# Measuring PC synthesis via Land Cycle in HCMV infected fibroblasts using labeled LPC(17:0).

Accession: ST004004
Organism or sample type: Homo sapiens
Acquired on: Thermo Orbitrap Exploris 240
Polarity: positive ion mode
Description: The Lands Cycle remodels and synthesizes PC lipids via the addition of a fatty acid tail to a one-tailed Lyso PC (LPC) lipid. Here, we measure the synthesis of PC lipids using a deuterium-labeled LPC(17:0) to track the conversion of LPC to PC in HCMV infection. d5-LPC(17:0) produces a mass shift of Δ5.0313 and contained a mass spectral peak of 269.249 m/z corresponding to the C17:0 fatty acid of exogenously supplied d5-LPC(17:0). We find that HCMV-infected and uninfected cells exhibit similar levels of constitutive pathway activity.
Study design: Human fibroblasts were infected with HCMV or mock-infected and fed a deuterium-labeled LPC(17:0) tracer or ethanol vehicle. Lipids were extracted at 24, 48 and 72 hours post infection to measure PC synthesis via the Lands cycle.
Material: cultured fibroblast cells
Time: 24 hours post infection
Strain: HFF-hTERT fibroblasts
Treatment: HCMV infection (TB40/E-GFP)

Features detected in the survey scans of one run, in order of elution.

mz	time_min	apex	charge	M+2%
898.6883	8.64	1.2e5	-	-
605.5504	8.64	7.1e4	-	-
502.2928	8.64	6.7e4	-	-
692.6547	8.65	5.9e5	1	-
656.5951	8.65	5.7e5	1	-
520.5088	8.65	5.6e5	1	-
643.5270	8.65	5.1e5	1	10
732.6473	8.65	3.1e5	1	-
735.7335	8.65	2.5e5	1	-
540.4987	8.65	2.0e5	1	-
680.7023	8.65	1.3e5	-	-
848.6517	8.65	1.2e5	1	-
849.6808	8.65	9.3e4	1	-
624.5925	8.65	8.6e4	-	-
761.7290	8.65	7.8e4	-	-
730.6128	8.66	5.1e5	1	19
603.5346	8.66	4.9e5	1	-
694.7179	8.66	3.1e5	1	-
860.6937	8.66	2.8e5	1	-
838.7117	8.66	2.4e5	1	-
605.5115	8.66	1.8e5	1	-
566.5223	8.66	1.0e5	-	-
341.3049	8.66	1.0e5	-	-
713.5865	8.66	8.6e4	-	-
662.5717	8.68	5.4e5	1	-
667.5271	8.68	3.3e5	1	-
746.6653	8.68	2.0e5	1	-
645.5447	8.68	1.1e5	-	-
874.7482	8.68	7.6e4	1	-
806.6028	8.68	7.4e4	1	-
721.5938	8.68	6.7e4	-	-
808.6655	8.70	2.2e5	1	-
825.6556	8.70	2.0e5	-	-
790.6547	8.70	1.8e5	1	-
946.6862	8.70	1.3e5	1	-
750.5427	8.70	1.3e5	1	-
924.7034	8.70	1.2e5	-	-
892.7585	8.70	8.0e4	-	-
672.6287	8.70	6.2e4	-	-
784.6208	8.72	1.6e5	1	-
